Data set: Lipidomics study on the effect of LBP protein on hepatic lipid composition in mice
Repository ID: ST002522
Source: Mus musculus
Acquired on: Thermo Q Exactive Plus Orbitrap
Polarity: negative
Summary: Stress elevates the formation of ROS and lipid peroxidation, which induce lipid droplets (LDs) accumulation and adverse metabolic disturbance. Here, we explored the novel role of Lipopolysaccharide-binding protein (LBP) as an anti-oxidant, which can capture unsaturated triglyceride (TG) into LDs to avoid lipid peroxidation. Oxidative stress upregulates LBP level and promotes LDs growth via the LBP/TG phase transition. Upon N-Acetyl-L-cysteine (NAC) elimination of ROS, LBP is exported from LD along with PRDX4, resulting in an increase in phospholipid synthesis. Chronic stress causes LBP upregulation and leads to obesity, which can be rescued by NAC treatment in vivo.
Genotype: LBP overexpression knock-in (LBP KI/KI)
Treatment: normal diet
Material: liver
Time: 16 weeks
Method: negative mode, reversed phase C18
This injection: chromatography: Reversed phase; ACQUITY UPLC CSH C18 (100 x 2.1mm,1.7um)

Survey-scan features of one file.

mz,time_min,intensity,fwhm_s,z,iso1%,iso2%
225.1476,11.34,6.5e4,13,-,-,-
298.9998,11.34,5.9e4,15,-,-,-
1120.5261,11.34,5.2e4,8,-,-,-
472.3330,11.34,5.1e4,80,-,-,-
390.9034,11.34,5.0e4,13,-,-,-
253.1062,11.34,4.7e4,31,-,-,-
299.2207,11.34,4.7e4,91,-,-,-
269.1377,11.34,4.3e4,82,-,-,-
728.5554,11.36,2.8e5,7,1,47,-
1030.5485,11.36,2.6e5,8,1,51,29
962.5595,11.36,2.3e5,8,1,66,-
978.5324,11.36,2.3e5,7,1,52,-
756.5502,11.36,2.2e5,7,1,53,-
208.1506,11.36,2.1e5,7,-,-,-
958.5483,11.36,2.0e5,8,1,62,54
1046.5193,11.36,2.0e5,8,1,54,-
1098.5334,11.36,1.9e5,8,1,63,-
884.5642,11.36,1.8e5,7,-,-,-
778.5711,11.36,1.5e5,6,-,-,-
772.5790,11.36,1.4e5,6,-,-,-
916.5647,11.36,1.3e5,7,1,83,-
914.5082,11.36,1.3e5,7,1,45,-
1114.5068,11.36,1.2e5,8,1,71,-
1026.5358,11.36,1.2e5,8,1,57,50
1621.2096,11.36,1.1e5,6,-,-,-
1094.5211,11.36,1.0e5,8,-,-,-
208.1567,11.36,9.6e4,7,-,-,-
208.4014,11.36,9.4e4,7,-,-,-
946.5821,11.36,9.1e4,7,-,-,-
908.6333,11.36,9.1e4,8,-,-,-
1166.5207,11.36,8.9e4,10,1,80,-
1052.5391,11.36,8.8e4,6,1,69,-
952.5501,11.36,8.4e4,6,-,-,-
1014.5699,11.36,8.2e4,6,1,79,-
794.5277,11.36,8.1e4,15,-,-,-
974.5328,11.36,8.1e4,7,-,-,-
982.4956,11.36,6.5e4,8,-,-,-
275.1482,11.36,6.3e4,47,-,-,-
230.0472,11.36,6.1e4,11,-,-,-
1240.5258,11.36,5.8e4,7,-,-,-
1275.6982,11.36,5.7e4,6,-,-,-
209.0801,11.36,5.0e4,12,-,-,-
271.0055,11.36,5.0e4,13,-,-,-
253.1426,11.36,5.0e4,125,-,-,-
1162.5077,11.36,4.8e4,7,-,-,-
796.5379,11.36,4.5e4,6,-,-,-
1500.9056,11.38,2.6e5,7,1,73,32
862.5522,11.38,1.5e5,7,1,80,-
1172.5378,11.38,1.4e5,10,1,80,-
984.5525,11.38,1.1e5,8,1,71,-
1182.4938,11.38,8.1e4,7,1,59,-
1234.5066,11.38,6.8e4,6,-,-,-
1042.5180,11.38,5.6e4,7,-,-,-
203.0907,11.38,3.7e4,22,-,-,-
950.6063,11.41,2.1e5,6,1,37,-
886.5533,11.41,1.6e5,7,-,-,-
301.5431,11.41,1.4e5,12,-,-,-
1018.5932,11.41,7.0e4,6,-,-,-
231.8693,11.41,5.1e4,13,-,-,-
700.4775,11.41,4.9e4,64,-,-,-
816.5709,11.41,4.2e4,14,-,-,-
223.0957,11.41,4.2e4,71,-,-,-
281.2102,11.41,4.2e4,89,-,-,-
991.6298,11.43,1.5e5,7,1,65,-
285.9065,11.43,1.1e5,15,-,-,-
289.8834,11.43,7.1e4,27,-,-,-
239.9476,11.43,7.0e4,34,-,-,-
1059.6183,11.43,6.6e4,7,1,63,-
275.8777,11.43,5.9e4,28,-,-,-
836.5367,11.43,5.9e4,5,-,-,-
299.9584,11.43,4.3e4,35,-,-,-
247.9809,11.43,4.3e4,16,-,-,-
768.5505,11.45,2.7e5,7,1,45,-
940.6278,11.45,3.7e4,16,-,-,-
262.8046,11.47,4.1e4,21,-,-,-
897.6270,11.50,1.8e5,7,1,48,-
203.0584,11.50,1.2e5,352,-,-,-
986.6339,11.50,4.7e4,83,-,-,-
796.5413,11.54,1.1e5,7,-,-,-
884.6343,11.54,1.0e5,8,1,58,-
588.6879,11.54,6.5e4,5,-,-,-
786.8387,11.54,4.3e4,58,-,-,-
604.8066,11.54,3.7e4,23,-,-,-
776.5559,11.56,2.4e5,7,1,51,18
472.8308,11.56,7.5e4,69,-,-,-
681.5086,11.56,6.5e4,5,-,-,-
443.8282,11.56,3.8e4,37,-,-,-
786.5207,11.59,5.4e4,6,-,-,-
994.5934,11.61,2.0e5,7,1,63,-
718.5351,11.61,1.8e5,5,-,-,-
627.5285,11.61,1.5e5,7,-,-,-
1062.5796,11.61,1.1e5,7,-,-,-
1130.5657,11.61,6.8e4,5,1,59,-
848.5885,11.61,4.4e4,12,-,-,-
515.8931,11.61,3.7e4,51,-,-,-
728.8086,11.63,3.9e4,16,-,-,-
752.5559,11.66,5.6e4,12,-,-,-
870.4967,11.68,9.6e4,7,-,-,-
1084.4856,11.68,8.1e4,7,-,-,-
1010.4822,11.68,7.3e4,6,-,-,-
215.0645,11.68,5.1e4,21,-,-,-
958.4685,11.68,4.9e4,5,-,-,-
460.8220,11.68,4.7e4,54,-,-,-
1016.4994,11.70,1.7e5,7,1,47,-
802.5095,11.70,1.6e5,7,1,50,-
820.5813,11.70,1.1e5,7,1,56,-
942.4946,11.70,8.7e4,7,-,-,-
874.5084,11.70,8.7e4,7,-,-,-
938.4840,11.70,7.7e4,7,-,-,-
890.4810,11.70,7.6e4,6,-,-,-
1026.4553,11.70,6.9e4,6,-,-,-
829.5263,11.70,6.8e4,7,-,-,-
223.0264,11.70,5.5e4,6,-,-,-
356.9195,11.70,4.8e4,64,-,-,-
906.5418,11.70,4.4e4,10,-,-,-
254.7728,11.70,4.3e4,6,-,-,-
828.5135,11.70,4.2e4,6,-,-,-
238.8684,11.70,3.9e4,70,-,-,-
327.2519,11.70,3.8e4,68,-,-,-
930.5415,11.73,1.7e5,7,1,54,-
662.5697,11.73,5.8e4,7,-,-,-
1067.5298,11.73,3.7e4,7,-,-,-
745.4800,11.75,1.1e5,15,-,-,-
744.4751,11.75,9.8e4,5,-,-,-
395.9056,11.75,3.8e4,56,-,-,-
264.9327,11.75,3.7e4,48,-,-,-
778.5714,11.77,1.5e5,7,-,-,-
718.4603,11.77,1.0e5,5,-,-,-
332.8577,11.77,4.8e4,61,-,-,-
370.8840,11.77,4.6e4,94,-,-,-
974.6174,11.79,1.4e5,7,1,43,-
800.6217,11.79,1.4e5,7,-,-,-
301.5455,11.79,9.2e4,10,-,-,-
1618.8700,11.82,2.0e5,7,1,88,61
1686.8590,11.82,1.0e5,7,1,87,-
834.9134,11.82,7.2e4,7,-,-,-
868.9055,11.82,6.6e4,6,2,86,-
203.0907,11.82,4.1e4,15,-,-,-
214.9500,11.84,5.4e4,75,-,-,-
267.1419,11.84,4.5e4,58,-,-,-
884.6338,11.86,1.3e5,6,-,-,-
911.6432,11.86,1.1e5,7,1,51,-
875.6811,11.86,9.2e4,7,1,65,-
979.6311,11.86,5.8e4,6,-,-,-
1279.8186,11.91,1.2e5,7,1,88,-
846.6181,11.91,1.2e5,8,1,64,-
885.6293,11.93,2.2e5,8,1,60,-
1263.8226,11.93,1.2e5,7,1,69,-
953.6149,11.93,1.2e5,7,-,-,-
838.5543,11.93,1.1e5,7,-,-,-
849.6654,11.93,8.6e4,6,-,-,-
1021.6011,11.93,5.5e4,7,-,-,-
432.8624,11.93,4.5e4,36,-,-,-
846.5595,11.96,8.6e4,6,-,-,-
380.7115,11.96,7.4e4,32,-,-,-
792.6088,11.98,1.0e5,6,-,-,-
586.6854,11.98,5.6e4,25,-,-,-
724.8015,11.98,4.6e4,32,-,-,-
520.8492,11.98,4.1e4,19,-,-,-
384.8724,12.00,6.3e4,88,-,-,-
770.4910,12.00,5.5e4,17,-,-,-
522.8309,12.00,4.9e4,11,-,-,-
452.8610,12.00,3.7e4,28,-,-,-
691.4605,12.02,2.0e5,14,1,34,-
666.8366,12.02,1.3e5,61,-,-,-
694.4605,12.02,8.0e4,6,-,-,-
498.9124,12.02,7.3e4,36,-,-,-
566.8999,12.02,5.6e4,39,-,-,-
587.6870,12.02,5.1e4,21,-,-,-
262.7670,12.02,4.5e4,57,-,-,-
536.8191,12.02,4.3e4,54,-,-,-
590.8190,12.02,3.7e4,28,-,-,-
588.6877,12.05,1.2e5,25,-,-,-
262.8780,12.05,9.9e4,61,-,-,-
609.5543,12.05,5.9e4,24,-,-,-
792.7900,12.05,5.5e4,29,-,-,-
770.7943,12.05,3.9e4,26,-,-,-
843.6558,12.07,1.6e5,8,-,-,-
1187.7442,12.07,9.9e4,11,1,72,-
818.6234,12.07,8.1e4,6,-,-,-
708.8247,12.07,6.9e4,56,-,-,-
386.8568,12.07,6.4e4,62,-,-,-
604.8065,12.07,6.3e4,21,-,-,-
792.8554,12.07,4.7e4,30,-,-,-
262.8047,12.07,4.5e4,36,-,-,-
582.8055,12.07,4.1e4,32,-,-,-
530.8624,12.09,2.4e5,63,-,-,-
469.9103,12.09,5.5e4,58,-,-,-
618.8473,12.09,5.4e4,58,-,-,-
314.9304,12.09,5.2e4,59,-,-,-
482.8723,12.09,4.4e4,52,-,-,-
534.8260,12.09,4.2e4,25,-,-,-
1209.7257,12.09,4.1e4,6,-,-,-
802.8125,12.09,3.9e4,18,-,-,-
1067.5350,12.09,3.9e4,19,-,-,-
501.8585,12.09,3.8e4,8,-,-,-
211.8809,12.12,2.8e5,61,-,-,-
598.8504,12.12,1.9e5,61,-,-,-
804.5869,12.12,1.0e5,10,1,46,-
718.8516,12.12,7.2e4,63,-,-,-
